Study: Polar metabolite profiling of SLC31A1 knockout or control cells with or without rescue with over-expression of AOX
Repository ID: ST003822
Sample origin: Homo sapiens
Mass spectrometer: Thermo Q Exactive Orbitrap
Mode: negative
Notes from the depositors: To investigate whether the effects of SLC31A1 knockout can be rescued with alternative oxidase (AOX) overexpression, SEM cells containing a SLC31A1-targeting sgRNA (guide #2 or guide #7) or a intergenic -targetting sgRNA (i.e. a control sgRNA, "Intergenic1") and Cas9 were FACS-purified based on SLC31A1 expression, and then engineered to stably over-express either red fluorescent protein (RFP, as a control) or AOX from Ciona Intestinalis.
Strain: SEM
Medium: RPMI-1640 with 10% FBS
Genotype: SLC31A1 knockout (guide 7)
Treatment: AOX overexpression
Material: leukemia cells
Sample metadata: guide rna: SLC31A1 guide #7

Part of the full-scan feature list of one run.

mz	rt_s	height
94.981	23	2.6e6
94.981	33	2.9e6
94.981	46	2.9e6
885.557	90	2.9e6
422.997	93	1.2e8
379.007	93	1.2e8
226.018	93	4.2e7
153.997	93	3.0e7
333.014	93	1.4e7
306.986	93	1.1e7
350.976	93	6.6e6
242.013	93	6.4e6
255.233	93	6.0e6
847.008	93	5.9e6
283.265	93	5.2e6
332.006	93	2.3e6
152.989	93	2.3e6
349.009	93	1.9e6
374.246	97	2.3e6
820.576	100	1.7e6
94.981	111	3.4e6
547.963	112	1.8e6
346.051	126	3.7e6
302.061	126	2.2e6
155.986	133	5.0e6
461.041	137	1.8e6
135.057	138	7.3e7
165.067	138	5.1e6
237.052	138	3.5e6
151.051	138	2.6e6
121.041	138	2.5e6
138.020	139	2.1e6
646.989	141	2.7e6
177.031	145	2.1e6
138.020	148	2.2e6
170.002	150	4.9e6
120.999	156	1.6e7
222.982	156	1.5e7
446.972	156	1.4e7
138.020	156	2.2e6
364.062	156	1.9e6
122.007	157	3.1e6
150.002	159	5.4e6
164.989	159	4.0e6
94.981	159	3.5e6
178.992	160	6.7e7
148.994	160	5.6e7
122.007	166	3.3e6
180.988	166	3.0e6
100.040	166	2.6e6
150.990	169	2.5e6
256.047	175	4.3e6
410.961	177	6.9e6
126.968	177	3.1e6
381.970	177	2.3e6
319.970	177	1.7e6
458.910	178	1.7e7
170.010	178	2.7e6
94.981	182	3.6e6
365.976	185	5.9e6
147.020	185	3.3e6
460.905	185	2.9e6
161.990	185	2.2e6
646.989	185	1.7e6
379.007	187	1.4e7
422.997	187	1.4e7
226.018	187	4.5e6
193.008	187	1.6e7
333.014	187	1.7e6
124.994	190	4.1e6
107.991	190	2.7e6
426.938	191	1.4e8
338.958	191	7.5e6
292.965	191	9.4e6
154.963	193	2.8e7
126.968	193	1.1e7
185.965	193	4.2e6
156.959	193	2.6e6
429.936	194	3.2e6
110.991	194	6.4e6
382.948	194	3.0e6
122.007	194	2.6e6
129.019	197	1.7e7
111.009	199	2.3e6
184.961	200	6.5e7
186.957	200	6.2e6
101.024	200	2.4e6
228.951	202	9.5e6
153.993	202	7.5e6
142.963	202	2.0e6
99.009	203	1.9e6
289.954	204	2.7e6
155.967	204	2.0e6
94.996	204	1.8e6
394.756	204	1.8e6
126.968	206	1.2e7
123.056	206	2.8e6
395.036	207	1.8e6
291.957	207	1.9e6
398.958	209	2.3e6
124.994	209	8.3e6
822.915	209	4.2e6
106.996	209	2.7e6
94.996	209	2.2e6
258.010	210	4.3e6
153.067	210	3.1e6
122.991	212	3.9e7
153.993	212	8.6e6
197.481	212	1.8e6
110.991	213	2.1e7
175.982	215	2.0e6
257.994	216	8.8e6
138.968	216	1.7e6
394.896	217	2.1e6
257.996	218	1.1e7
395.171	218	2.4e6
122.991	219	5.0e7
153.993	219	1.0e7
394.993	219	6.7e6
106.996	221	4.5e6
395.181	221	2.2e6
257.971	222	9.8e6
394.931	222	4.0e6
258.096	222	3.3e6
153.989	222	2.4e6
201.002	222	1.9e6
154.995	222	1.9e6
277.991	223	2.4e6
395.036	225	2.9e6
110.991	225	2.8e7
258.010	228	7.0e6
135.986	228	7.0e6
307.004	228	2.5e6
87.996	229	2.5e6
197.977	229	2.1e6
202.987	229	1.7e6
258.100	231	1.8e6
306.957	231	1.7e6
153.993	231	9.0e6
257.963	231	5.6e6
394.931	231	4.1e6
262.984	231	3.0e6
258.026	231	2.3e6
257.938	231	2.2e6
106.996	234	5.0e6
111.994	234	2.1e6
94.981	234	2.0e6
257.967	235	1.7e7
257.994	235	1.5e7
258.000	235	7.4e6
259.970	235	3.5e6
189.979	235	2.0e6
175.025	237	1.7e6
178.987	237	1.7e6
87.996	238	2.7e6
235.978	238	2.2e6
173.007	238	1.8e6
258.010	239	7.8e6
262.983	239	2.1e6
257.995	240	1.4e7
394.987	240	6.8e6
795.941	240	1.8e6
258.018	241	3.1e6
257.865	241	2.8e6
107.991	241	7.3e6
258.977	243	8.5e6
154.996	243	3.2e6
168.046	243	2.2e6
197.481	243	2.2e6
257.994	244	1.5e7
123.999	244	8.1e6
257.873	244	5.8e6
394.759	244	3.6e6
139.023	244	1.9e6
110.991	246	3.1e7
124.994	246	1.1e7
306.967	246	3.9e6
395.172	246	3.6e6
87.997	246	2.7e6
212.018	246	2.6e6
241.975	246	2.3e6
108.004	246	1.8e6
258.010	247	8.1e6
134.007	247	3.8e6
138.991	247	2.5e6
176.984	247	2.0e6
122.991	248	5.9e7
257.870	248	6.9e6
258.097	248	4.6e6
258.086	248	3.3e6
156.001	248	1.8e6
258.019	250	3.0e6
106.996	250	5.1e6
257.938	250	2.2e6
188.984	250	2.1e6
394.987	251	7.0e6
258.091	251	6.4e6
196.979	253	2.1e7
153.993	253	1.1e7
258.990	253	2.6e6
